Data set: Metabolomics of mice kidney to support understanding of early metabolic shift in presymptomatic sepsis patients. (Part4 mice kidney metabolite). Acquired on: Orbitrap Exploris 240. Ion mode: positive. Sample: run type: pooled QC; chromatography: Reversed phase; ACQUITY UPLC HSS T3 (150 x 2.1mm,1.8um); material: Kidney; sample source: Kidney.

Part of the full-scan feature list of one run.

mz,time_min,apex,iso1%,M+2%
294.118,1.51,2.4e5,-,-
132.072,1.52,5.7e5,-,-
154.059,1.52,2.6e5,-,-
192.123,1.53,4.8e5,-,-
273.119,1.53,3.4e5,-,-
227.125,1.55,5.2e5,-,-
147.076,1.55,4.7e5,-,-
289.047,1.55,3.9e5,-,-
115.063,1.55,3.4e5,-,-
232.118,1.55,3.1e5,-,-
232.001,1.55,3.0e5,-,-
219.098,1.56,2.0e6,-,-
143.081,1.56,1.7e6,-,-
201.087,1.56,1.2e6,-,-
191.103,1.56,1.1e6,-,-
133.074,1.56,1.0e6,4,-
249.108,1.56,8.2e5,-,-
218.150,1.56,7.8e5,-,-
244.166,1.56,6.9e5,-,-
263.087,1.56,6.2e5,-,-
347.229,1.56,5.9e5,-,-
130.086,1.56,5.2e5,-,-
148.060,1.56,5.2e5,-,-
188.128,1.56,4.7e5,-,-
100.076,1.56,4.3e5,-,-
259.140,1.56,4.2e5,-,-
204.123,1.56,4.1e5,-,-
73.969,1.56,4.0e5,-,-
296.134,1.56,3.5e5,-,-
276.119,1.56,3.4e5,-,-
203.103,1.56,3.0e5,-,-
186.112,1.56,3.0e5,-,-
162.956,1.56,2.8e5,-,-
87.044,1.56,2.7e5,-,-
404.226,1.56,2.6e5,-,-
102.055,1.56,2.5e5,-,-
157.061,1.56,2.4e5,-,-
244.129,1.58,3.7e5,-,-
210.061,1.58,3.1e5,-,-
292.103,1.58,2.9e5,-,-
260.197,1.58,2.8e5,-,-
255.145,1.59,1.5e6,11,-
152.071,1.59,1.1e6,10,-
102.091,1.59,1.1e6,6,-
225.123,1.60,5.9e5,11,-
361.165,1.61,4.8e5,12,-
521.106,1.61,3.7e5,-,-
252.078,1.61,2.4e5,-,-
171.076,1.62,5.9e5,8,-
277.103,1.62,5.1e5,9,-
259.093,1.62,4.8e5,10,-
260.124,1.62,3.9e5,-,-
247.140,1.62,3.7e5,-,-
161.092,1.65,1.8e6,7,-
144.065,1.65,1.5e6,7,-
148.133,1.66,5.9e5,7,-
217.118,1.66,5.4e5,11,-
175.108,1.66,4.4e5,10,-
217.068,1.67,4.3e5,10,-
236.113,1.67,3.1e5,9,-
163.060,1.67,2.6e5,-,-
288.228,1.67,2.5e5,-,-
117.959,1.69,1.4e6,-,-
89.964,1.70,6.5e5,-,-
188.115,1.70,3.9e5,15,-
303.166,1.70,3.6e5,-,-
375.224,1.70,2.8e5,16,-
74.096,1.72,1.6e6,5,-
189.123,1.72,4.2e5,-,-
248.113,1.73,6.3e5,11,-
80.049,1.73,5.2e5,-,-
95.060,1.73,3.0e5,-,-
190.144,1.73,2.7e5,9,-
204.147,1.76,3.7e5,-,-
73.969,1.76,3.1e5,-,-
281.107,1.77,1.9e6,12,5
198.087,1.77,4.4e5,8,-
117.066,1.77,4.0e5,-,-
144.048,1.77,3.3e5,-,-
88.076,1.77,2.6e5,-,-
187.108,1.78,1.8e6,10,-
176.139,1.78,1.0e6,7,-
171.076,1.78,4.1e5,-,-
317.193,1.78,2.8e5,-,-
179.128,1.78,2.7e5,17,-
232.129,1.79,9.2e5,9,-
173.092,1.79,3.5e5,-,-
84.044,1.79,3.1e5,-,-
229.118,1.80,1.5e6,10,-
399.145,1.80,9.7e5,17,-
80.049,1.80,8.3e5,-,-
375.710,1.80,7.2e5,37,-
278.117,1.80,6.5e5,-,-
89.964,1.80,5.9e5,-,-
229.129,1.81,1.9e6,10,-
123.055,1.81,5.6e5,11,-
324.059,1.81,4.5e5,22,-
269.113,1.81,2.9e5,-,-
253.130,1.83,1.9e6,11,-
116.107,1.83,1.6e6,9,-
119.090,1.83,1.5e6,2,-
73.084,1.83,1.3e6,-,-
218.011,1.83,1.2e6,6,7
289.085,1.83,1.0e6,12,-
406.164,1.83,9.8e5,15,-
255.098,1.83,8.7e5,12,-
405.156,1.83,5.4e5,-,-
577.162,1.83,3.9e5,28,-
460.083,1.83,3.9e5,-,-
694.239,1.83,3.4e5,-,-
235.119,1.83,2.6e5,-,-
301.151,1.83,2.6e5,18,-
335.090,1.83,2.3e5,-,-
160.133,1.84,1.5e6,8,-
176.164,1.84,9.2e5,-,-
123.055,1.84,7.8e5,8,-
693.233,1.84,3.4e5,-,-
278.153,1.85,1.4e6,13,-
311.127,1.85,2.7e5,-,-
177.087,1.86,1.1e6,-,-
144.048,1.87,1.7e6,-,-
80.049,1.87,1.2e6,6,-
104.071,1.87,8.2e5,-,-
287.117,1.87,3.2e5,-,-
347.204,1.87,2.6e5,-,-
222.112,1.88,1.1e6,-,-
358.113,1.88,8.0e5,17,-
289.187,1.88,4.2e5,-,-
173.165,1.88,2.3e5,-,-
256.275,1.89,5.8e5,-,-
245.113,1.89,4.3e5,-,-
207.098,1.89,3.6e5,-,-
134.081,1.89,3.0e5,-,-
140.143,1.89,2.9e5,-,-
255.145,1.89,2.8e5,-,-
167.091,1.89,2.5e5,-,-
244.111,1.89,2.3e5,-,-
246.156,1.90,1.6e6,8,-
261.145,1.90,8.9e5,16,-
174.087,1.90,3.0e5,-,-
369.250,1.90,2.5e5,21,-
131.118,1.92,6.8e5,-,-
114.091,1.92,5.0e5,6,-
74.060,1.92,3.0e5,-,-
241.130,1.92,2.8e5,-,-
185.128,1.92,2.3e5,29,-
84.044,1.93,1.5e6,4,-
132.958,1.93,2.6e5,-,-
145.050,1.94,8.4e5,8,-
289.187,1.94,6.6e5,15,-
173.092,1.95,5.3e5,10,-
335.135,1.95,2.4e5,-,-
246.181,1.96,1.0e6,11,-
212.113,1.96,7.1e5,8,-
217.068,1.97,1.1e6,8,-
276.167,1.97,1.1e6,11,-
146.027,2.00,1.3e6,5,4
272.172,2.00,7.4e5,10,-
74.096,2.00,2.6e5,-,-
259.092,2.01,5.1e5,11,-
130.086,2.01,5.0e5,6,-
360.142,2.04,3.7e5,14,-
88.076,2.05,2.8e5,-,-
89.964,2.06,6.4e5,-,-
144.065,2.07,1.7e6,7,-
84.044,2.07,6.3e5,-,-
262.176,2.07,4.4e5,12,-
102.055,2.07,2.5e5,-,-
232.165,2.09,1.4e6,11,-
189.073,2.09,2.6e5,-,-
308.899,2.09,2.3e5,11,10
190.964,2.10,1.3e6,4,3
162.969,2.10,3.5e5,-,-
144.958,2.10,3.3e5,-,-
233.113,2.11,1.3e6,10,-
117.959,2.13,1.4e6,2,-
264.101,2.13,3.0e5,-,-
361.220,2.13,2.8e5,17,-
73.969,2.14,3.1e5,-,-
117.959,2.17,1.4e6,2,-
230.113,2.17,4.2e5,13,-
114.091,2.17,2.9e5,-,-
189.123,2.18,9.6e5,9,-
72.081,2.20,2.4e5,-,-
117.959,2.24,1.2e6,-,-
256.082,2.24,3.8e5,11,-
141.959,2.24,2.9e5,-,-
261.145,2.25,6.6e5,13,5
69.045,2.25,4.6e5,-,-
457.169,2.25,3.3e5,22,10
124.039,2.25,2.7e5,5,-
158.118,2.29,7.8e5,8,-
117.959,2.30,1.3e6,-,-
89.964,2.30,6.7e5,-,-
151.062,2.34,9.1e5,7,5
152.054,2.34,7.5e5,6,-
353.029,2.34,7.1e5,12,14
249.983,2.34,5.1e5,8,10
102.055,2.34,3.9e5,-,-
556.000,2.34,2.4e5,49,44
278.153,2.35,2.3e5,13,-
162.112,2.36,3.4e5,7,-
274.187,2.41,1.7e6,12,-
117.959,2.41,1.4e6,-,-
89.964,2.41,7.0e5,-,-
84.044,2.42,3.1e5,-,-
250.128,2.43,3.2e5,17,-
104.107,2.43,2.9e5,-,-
145.049,2.44,4.6e5,10,-
74.096,2.46,2.7e5,-,-
141.066,2.47,4.8e5,10,-
73.969,2.47,3.4e5,-,-
205.121,2.47,2.8e5,-,-
260.197,2.48,1.2e6,16,-
161.092,2.49,1.3e6,8,-
85.028,2.49,4.2e5,-,-
90.055,2.49,2.9e5,-,-
276.101,2.53,5.2e5,12,5
113.034,2.53,4.6e5,6,-
276.167,2.55,3.2e5,11,-
89.964,2.58,7.2e5,-,-
120.065,2.58,4.4e5,-,-
191.103,2.60,1.1e6,8,-
173.092,2.60,3.8e5,8,-
218.114,2.61,6.6e5,8,-
200.103,2.61,5.8e5,8,-
201.087,2.61,5.0e5,9,-
259.092,2.62,2.5e5,-,-
286.140,2.63,3.5e5,11,-
304.150,2.63,3.4e5,12,-
306.160,2.66,6.2e5,12,4
154.097,2.67,2.8e5,7,-
117.959,2.68,1.2e6,-,-
218.139,2.70,1.7e6,11,1
304.162,2.71,2.3e5,16,-
74.096,2.73,2.5e5,-,-
229.155,2.75,3.7e5,11,-
89.964,2.77,6.7e5,-,-
269.161,2.78,1.5e6,13,1
309.138,2.81,1.1e6,15,4
188.074,2.81,6.8e5,7,5
85.028,2.83,5.7e5,5,-
146.092,2.83,5.2e5,5,-
117.959,2.85,1.3e6,-,-
150.076,2.86,1.7e6,5,-
115.039,2.86,7.1e5,7,-
73.028,2.86,3.6e5,-,-
182.102,2.86,2.7e5,-,-
248.124,2.87,2.9e5,11,-
117.959,2.91,1.4e6,-,-
192.159,2.93,2.3e5,9,-
89.964,3.00,8.3e5,-,-
80.049,3.00,4.2e5,-,-
166.086,3.01,3.1e5,-,-
247.129,3.05,1.7e6,11,1
72.081,3.08,4.8e5,4,-
204.087,3.11,4.0e5,9,-
349.208,3.11,3.7e5,15,-
117.959,3.12,1.4e6,-,-
89.964,3.12,7.6e5,-,-
212.113,3.17,5.5e5,9,-
217.068,3.17,3.9e5,10,-
163.060,3.17,3.8e5,8,-
162.076,3.19,7.8e5,7,8
76.039,3.19,2.7e5,-,-
306.159,3.26,1.2e6,11,4
117.959,3.30,1.4e6,-,-
191.103,3.30,5.1e5,7,-
203.139,3.30,2.9e5,10,-
89.964,3.32,7.7e5,-,-
278.117,3.34,3.3e5,11,4
117.959,3.35,1.4e6,-,-
112.051,3.35,4.7e5,4,-
244.093,3.35,2.4e5,10,-
251.106,3.37,4.2e5,10,5
89.964,3.38,7.6e5,-,-
135.969,3.43,4.0e5,-,-
117.959,3.47,1.4e6,-,-
246.145,3.50,5.4e5,12,-
201.087,3.52,2.8e5,11,-
89.964,3.55,8.2e5,-,-
72.081,3.55,2.8e5,5,-
175.108,3.56,7.4e5,7,-
221.113,3.62,3.1e5,-,-
80.049,3.63,4.4e5,-,-
264.873,3.63,2.8e5,-,-
117.959,3.64,1.5e6,-,-
136.062,3.64,8.0e5,-,-
136.062,3.68,2.1e6,6,-
317.193,3.68,2.3e5,12,-
89.964,3.72,7.7e5,-,-
117.959,3.76,1.5e6,-,-
89.964,3.77,8.1e5,-,-
135.969,3.77,4.0e5,-,-
246.145,3.78,1.1e6,11,1
86.096,3.78,6.9e5,-,-
208.653,3.78,2.8e5,23,-
176.972,3.78,2.3e5,-,-
84.044,3.80,2.5e5,-,-
351.159,3.82,2.3e5,22,-
73.969,3.83,2.9e5,-,-
232.027,3.84,5.3e5,6,6
69.070,3.84,3.8e5,5,-
116.107,3.85,6.1e5,7,-
247.140,3.86,3.7e5,9,-
218.139,3.90,1.0e6,11,-
84.044,3.94,2.6e5,-,-
96.159,3.97,1.1e6,-,-
290.182,3.97,2.6e5,13,-
117.959,4.01,1.4e6,-,-
242.089,4.02,6.8e5,7,10
73.969,4.02,3.2e5,-,-
189.123,4.03,1.1e6,9,-
95.153,4.04,1.5e6,5,3
140.152,4.04,2.8e5,-,-
191.103,4.05,3.6e5,8,-
150.055,4.07,1.2e6,-,-
260.172,4.08,1.6e6,11,1
117.959,4.10,1.4e6,-,-
118.086,4.10,1.2e6,-,-
69.045,4.10,5.5e5,-,-
150.055,4.11,1.7e6,8,-
168.065,4.11,1.5e6,9,-
89.964,4.11,7.3e5,-,-
74.096,4.11,2.3e5,5,-
73.969,4.17,2.9e5,-,-
345.225,4.18,5.1e5,20,-
154.084,4.18,2.4e5,-,-
232.027,4.19,1.4e6,7,9
317.116,4.19,9.6e5,13,14
448.210,4.19,8.1e5,22,6
447.202,4.19,5.4e5,-,-
363.121,4.19,4.4e5,19,-
502.130,4.19,4.2e5,44,-
763.311,4.19,3.9e5,76,24
578.297,4.19,3.6e5,27,-
474.667,4.19,2.6e5,94,-
633.224,4.19,2.6e5,26,21
221.095,4.22,5.2e5,14,-
74.096,4.22,3.2e5,-,-
222.112,4.23,2.0e6,12,-
367.144,4.23,1.7e6,18,-
237.090,4.23,3.0e5,-,-
69.045,4.24,4.1e5,-,-
246.079,4.24,2.5e5,-,-
80.049,4.25,1.9e6,6,-
343.161,4.25,2.6e5,-,-
219.134,4.26,2.1e6,11,-
126.091,4.26,1.3e6,8,-
268.140,4.26,1.2e6,12,-
104.107,4.26,2.5e5,-,-
138.043,4.27,1.2e6,6,-
236.971,4.27,5.5e5,-,-
117.959,4.28,1.3e6,-,-
175.002,4.28,7.9e5,5,10
90.055,4.28,5.9e5,-,-
89.964,4.28,5.1e5,-,-
208.640,4.28,4.8e5,19,-
132.065,4.28,2.9e5,-,-
522.327,4.29,3.8e5,-,-
232.129,4.31,1.4e6,12,2
382.718,4.32,1.4e6,37,-
243.145,4.32,3.4e5,-,-
351.159,4.32,3.0e5,-,-
255.481,4.32,2.5e5,29,-
335.006,4.33,3.9e5,14,45
181.026,4.34,3.7e5,-,-
345.250,4.35,3.0e5,-,-
118.086,4.36,9.9e5,-,-
146.118,4.36,4.1e5,9,-
152.107,4.38,4.9e5,10,-
226.082,4.39,2.1e6,-,-
262.129,4.39,1.2e6,12,-
112.050,4.39,1.1e6,-,-
167.091,4.39,5.1e5,-,-
206.048,4.39,4.1e5,9,-
200.128,4.39,2.8e5,-,-
246.145,4.40,1.4e6,12,-
403.230,4.40,1.3e6,-,-
318.120,4.40,1.0e6,14,-
189.073,4.40,8.8e5,8,-
228.134,4.40,5.6e5,12,-
317.218,4.40,5.3e5,-,-
269.113,4.40,4.7e5,-,-
229.118,4.40,4.4e5,-,-
286.083,4.40,4.2e5,-,-
247.075,4.40,3.8e5,-,-
329.722,4.40,3.4e5,-,-
201.123,4.40,3.3e5,-,-
347.664,4.40,3.2e5,-,-
84.044,4.40,3.0e5,-,-
347.229,4.40,2.5e5,-,-
355.172,4.40,2.4e5,-,-
348.165,4.40,2.3e5,-,-
123.044,4.41,1.3e6,8,-
147.044,4.41,1.1e6,-,-
217.118,4.41,6.7e5,7,-
119.049,4.41,5.4e5,-,-
282.006,4.41,5.4e5,12,-
252.151,4.41,4.7e5,-,-
